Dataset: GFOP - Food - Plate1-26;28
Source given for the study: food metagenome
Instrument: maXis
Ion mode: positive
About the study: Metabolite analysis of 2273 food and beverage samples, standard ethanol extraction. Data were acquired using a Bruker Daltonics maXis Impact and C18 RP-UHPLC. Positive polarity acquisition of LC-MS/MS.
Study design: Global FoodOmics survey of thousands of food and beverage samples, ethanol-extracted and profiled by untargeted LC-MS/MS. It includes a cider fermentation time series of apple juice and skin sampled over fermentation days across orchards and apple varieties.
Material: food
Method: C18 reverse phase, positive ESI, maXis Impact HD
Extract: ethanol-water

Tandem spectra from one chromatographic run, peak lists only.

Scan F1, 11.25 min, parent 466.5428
High (> 50 %): [466.5421]
Low (≤ 15 %): [464.3070]

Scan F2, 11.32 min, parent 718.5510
High (> 50 %): [577.5275 578.5304]
Mid (15–50 %): [549.4193]
Low (≤ 15 %): [109.1037 125.1365 177.1124 186.1243 239.2412 244.1713 265.2582 308.3015 339.2939 365.1102 550.4196 574.5034 575.4838 579.5303 601.5321 621.5029 663.1409 663.4614 714.9941 715.5052 716.8304]

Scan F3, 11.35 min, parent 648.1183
High (> 50 %): [648.1182]
Mid (15–50 %): [365.1065]

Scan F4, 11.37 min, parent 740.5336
High (> 50 %): [599.5128]
Mid (15–50 %): [164.0103 600.5190 603.5446 740.5301]
Low (≤ 15 %): [95.0883 120.9690 135.1195 175.1493 182.0200 263.2431 265.2518 337.2781 338.2810 339.2942 365.1168 409.2713 438.2950 490.3188 577.4354 577.5291 578.5225 601.5187 604.5444 619.5367 697.4936 698.4874 737.0185 737.1815 737.2794 737.5144 737.7599 737.8168 738.0160 738.1437 738.4725]

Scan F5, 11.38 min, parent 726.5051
High (> 50 %): [726.5001]
Low (≤ 15 %): [117.0943 146.9848 177.1171 184.0748 351.2253 365.1091 380.2527 545.4677 560.5145 669.4634 671.4673 685.4470 723.4949 723.7839 724.1075 724.3041 724.5078 724.7151]

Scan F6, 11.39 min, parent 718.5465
High (> 50 %): [577.5291 578.5309]
Low (≤ 15 %): [123.1152 164.0112 184.0787 239.2399 265.2551 266.2635 308.2990 313.2851 338.2815 339.3001 365.1141 410.2658 574.5002 575.5089 579.5372 599.5025 621.4789 662.7903 663.1329 663.4586 696.8096 715.5030 716.8144]

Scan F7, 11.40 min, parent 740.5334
High (> 50 %): [599.5143]
Mid (15–50 %): [164.0105 577.5276 600.5183 603.5438 604.5481 740.5326]
Low (≤ 15 %): [83.0882 120.9677 121.1039 135.1187 151.1497 153.1263 263.2367 265.2608 308.2958 337.2820 339.2921 365.1084 460.2860 578.5303 601.4376 601.5326 619.5346 620.5544 697.4941 698.4865 736.8398 737.0189 737.2706 737.4733 737.5164 737.7871 738.1498 738.5053 738.5685]

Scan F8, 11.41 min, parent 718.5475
High (> 50 %): [577.5300]
Mid (15–50 %): [578.5349]
Low (≤ 15 %): [109.1030 175.1401 239.2431 265.2572 308.3013 339.3019 365.1101 574.4880 575.5049 579.5322 663.1357 663.4579 715.2405 715.4678 716.4907 716.8113]

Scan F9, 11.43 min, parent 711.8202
High (> 50 %): [711.8259]
Low (≤ 15 %): [99.0823 184.0752 365.1112 366.1151 367.1164 380.2596 447.3025 467.3118 563.3845 573.4949 574.5020 695.4495]

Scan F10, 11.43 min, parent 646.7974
High (> 50 %): [621.4280 643.7819 644.1184 644.4488]
Mid (15–50 %): [175.1373 313.2069 331.2148 365.1153 389.2579 409.2783 447.3056 467.3140 496.3322 496.8439 505.3383 525.3648 563.3865 643.4417]

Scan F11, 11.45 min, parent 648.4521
High (> 50 %): [648.4528]
Low (≤ 15 %): [117.0943 365.1142 389.2591 438.2873 447.3148 467.3149 496.3392 505.3444 533.3336 563.3881 612.4306 621.4333 645.4460 645.5519]

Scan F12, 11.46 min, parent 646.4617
High (> 50 %): [365.1123 447.3027 632.0999 643.4379 643.7793 644.1249]
Mid (15–50 %): [467.3195 505.3464 525.8566 563.3876 644.4487]

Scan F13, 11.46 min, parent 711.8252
High (> 50 %): [711.8271]
Low (≤ 15 %): [117.0930 184.0789 337.2764 365.1110 366.1178 380.2401 447.3023 467.8112 475.3111 573.4971 645.5522 648.5389 708.5010 709.4726]

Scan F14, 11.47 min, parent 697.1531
High (> 50 %): [697.1516]
Mid (15–50 %): [365.1114]
Low (≤ 15 %): [133.0902 366.1119 389.2539 575.5186 599.5063 694.1121 694.8705 695.1060 695.4787]

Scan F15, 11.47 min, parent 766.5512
High (> 50 %): [164.0123 603.5406 625.5258 763.5393 766.5464]
Mid (15–50 %): [120.9669 365.1112 380.2490 438.3020 447.3010 496.3382 600.5131 604.5538 622.5029 627.5472 711.8289 723.5037 724.5114 764.0591 764.5381]
Low (≤ 15 %): [133.0880 265.2605 409.2702 441.2480 445.2925 493.3357 505.3559 555.3784 583.3993 623.5103 670.4670 699.9877 711.4848 725.5105 763.2961 765.0367]

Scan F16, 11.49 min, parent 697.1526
High (> 50 %): [697.1515]
Mid (15–50 %): [365.1113]
Low (≤ 15 %): [157.1067 366.1123 380.2579 599.5053 627.4548 679.4761 695.0879 695.4583]

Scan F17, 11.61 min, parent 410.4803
High (> 50 %): [410.4793]

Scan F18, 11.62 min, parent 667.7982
High (> 50 %): [667.7975]
Mid (15–50 %): [365.1107]
Low (≤ 15 %): [389.2675 664.4382]

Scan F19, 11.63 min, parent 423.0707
High (> 50 %): [365.1113]
Mid (15–50 %): [366.1174]

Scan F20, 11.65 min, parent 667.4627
High (> 50 %): [667.4644]
Low (≤ 15 %): [203.0546 365.1156 380.2529 389.2571 438.8047 583.3944]

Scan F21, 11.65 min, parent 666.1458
High (> 50 %): [365.1152 663.4743]
Mid (15–50 %): [117.0926 331.2105 452.2966 467.3183 621.4326 622.0350 662.7953 663.1322 663.8020]

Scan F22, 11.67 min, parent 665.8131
High (> 50 %): [365.1120 663.1315]
Mid (15–50 %): [117.0870 135.0050 186.1224 380.2526 447.2986 467.3190 475.2927 496.3439 533.3455 563.3816 574.4007 621.4162 651.4376 651.7756 662.7931 663.4643]

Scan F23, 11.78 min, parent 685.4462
High (> 50 %): [685.4476]
Low (≤ 15 %): [365.1125 497.2834 667.4691 668.1291 671.4586 682.1307 682.2174 682.4724 682.8146 683.4545]

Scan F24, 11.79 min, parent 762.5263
High (> 50 %): [101.0734 164.0124 762.5175]
Mid (15–50 %): [120.9674 365.1079 603.5433 625.5301 723.4996 759.5180]
Low (≤ 15 %): [157.1242 175.1414 186.1273 233.1785 313.2024 389.2659 439.2267 441.2447 447.2986 454.6505 467.8176 551.3879 583.3991 603.4880 604.5516 621.4966 622.4953 626.5276 641.9367 719.4696 737.5148 753.7344 759.3235 759.7288 759.9092 760.5215 760.8635]

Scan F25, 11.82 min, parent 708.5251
High (> 50 %): [495.2766 551.3379 607.4013 663.4647]
Mid (15–50 %): [184.0761 439.2131 496.2806 552.3431 608.4036 664.4683]
Low (≤ 15 %): [185.0817 365.1091 440.2192 497.2819 553.3444 577.4626 609.4083 663.3777 665.4720 708.5190]

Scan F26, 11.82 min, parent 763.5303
High (> 50 %): [101.0733]
Mid (15–50 %): [164.0119]
Low (≤ 15 %): [98.0721 102.0773 120.9683 265.2581 365.1117 380.2512 409.2786 438.2975 441.2483 447.2966 467.3170 487.3312 496.3384 554.3765 599.5099 603.5483 621.4332 621.5012 622.4988 625.5233 626.5301 719.4771 723.5023 724.4998 728.5039 760.1969 760.5251 760.8324 761.0526 761.5153 761.6381 761.9252]

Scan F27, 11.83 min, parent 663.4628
High (> 50 %): [495.2731 551.3361 607.4044]
Mid (15–50 %): [439.2108 496.2798 552.3411 608.4032 663.4622]
Low (≤ 15 %): [351.2344 365.1063 438.2993 440.2132 497.2782 553.3458 609.4089]

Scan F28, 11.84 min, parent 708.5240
High (> 50 %): [495.2764 551.3383 607.4026 663.4647]
Mid (15–50 %): [184.0770 365.1108 496.2777 552.3386 608.4049 664.4681]
Low (≤ 15 %): [366.1152 439.2139 440.2137 497.2719 553.3525 577.4522 607.3090 609.4075 664.5449 665.4732 706.5452 708.5296]

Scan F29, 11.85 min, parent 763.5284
High (> 50 %): [101.0731]
Mid (15–50 %): [120.9699 164.0110 603.5505 625.5267 723.5045 763.5193]
Low (≤ 15 %): [117.0939 175.1390 365.1151 389.2531 409.2745 438.2966 441.2425 487.3308 493.6744 512.6852 599.5153 604.5522 612.4218 621.4901 622.4969 626.5302 627.5418 700.5012 719.4763 757.5312 760.5398 761.2132 761.5222 761.5955 761.6445 761.9417]

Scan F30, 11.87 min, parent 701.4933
High (> 50 %): [701.4910]
Mid (15–50 %): [184.0772 365.1116]
Low (≤ 15 %): [563.4814 679.4675 698.0160 698.5154 699.4823]

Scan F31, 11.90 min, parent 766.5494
High (> 50 %): [164.0114 764.8635 766.5445]
Mid (15–50 %): [120.9683 365.1136 603.5459 604.5531 625.5258 626.5307 723.5045 724.5077 763.5220]
Low (≤ 15 %): [101.0725 145.9991 157.1223 165.0157 182.0198 186.1315 265.2591 366.1175 389.2509 409.2750 441.2585 459.2589 467.3241 496.3367 496.8375 603.4683 605.5499 641.4398 762.7945 763.0312 763.2965 764.0096 764.5193 764.7290]

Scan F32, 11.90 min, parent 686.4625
High (> 50 %): [686.4617]
Low (≤ 15 %): [365.1145 417.2542 452.3059 481.3160 496.3303 510.8331 671.4630 683.4360 684.4553]

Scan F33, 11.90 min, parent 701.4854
High (> 50 %): [701.4894]
Mid (15–50 %): [365.1105]
Low (≤ 15 %): [175.1379 184.0777 389.2516 563.4756 644.6028 698.0132 698.4551 698.5085 699.0178]

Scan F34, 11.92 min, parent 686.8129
High (> 50 %): [686.8080]
Low (≤ 15 %): [81.0720 365.1116 389.2746 394.2520 438.2972 447.3014 452.3037 496.3430 505.3305 591.3771 670.7877 671.4857 683.4464]

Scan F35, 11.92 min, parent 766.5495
High (> 50 %): [164.0108 603.5464 764.8594 766.5457]
Mid (15–50 %): [120.9684 365.1141 409.2739 604.5461 625.5293 626.5323 723.5038 763.0353 763.5192]
Low (≤ 15 %): [101.0724 117.0929 233.1809 265.2598 371.2489 377.2549 438.2922 441.2484 447.2968 459.2573 525.3619 554.3876 583.3992 605.5526 624.5127 627.5287 724.5044 762.7752 763.7867 764.0256 764.5367 764.7800]

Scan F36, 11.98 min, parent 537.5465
High (> 50 %): [282.2847]
Mid (15–50 %): [283.2867 299.3105]
Low (≤ 15 %): [281.2484 281.3000 282.2187 284.2898 300.3140 537.5417]

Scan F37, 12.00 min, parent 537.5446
High (> 50 %): [282.2838]
Mid (15–50 %): [283.2884 299.3102]
Low (≤ 15 %): [281.2997 300.3155]

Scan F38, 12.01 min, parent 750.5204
High (> 50 %): [750.5226]
Mid (15–50 %): [748.5455]
Low (≤ 15 %): [186.1262 365.1123 447.2972 496.3393 615.5015 616.5110 679.4721 747.4974 748.1826]

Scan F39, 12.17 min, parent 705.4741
High (> 50 %): [705.4767]
Mid (15–50 %): [184.0771 365.1122 703.5551]
Low (≤ 15 %): [185.0803 417.2447 452.2896 495.2732 641.5202]

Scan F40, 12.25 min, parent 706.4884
High (> 50 %): [706.4889]
Mid (15–50 %): [184.0759 365.1099]
Low (≤ 15 %): [175.1335 366.1125 495.2650 554.8759 703.4802 703.5574 703.9962 704.5084]
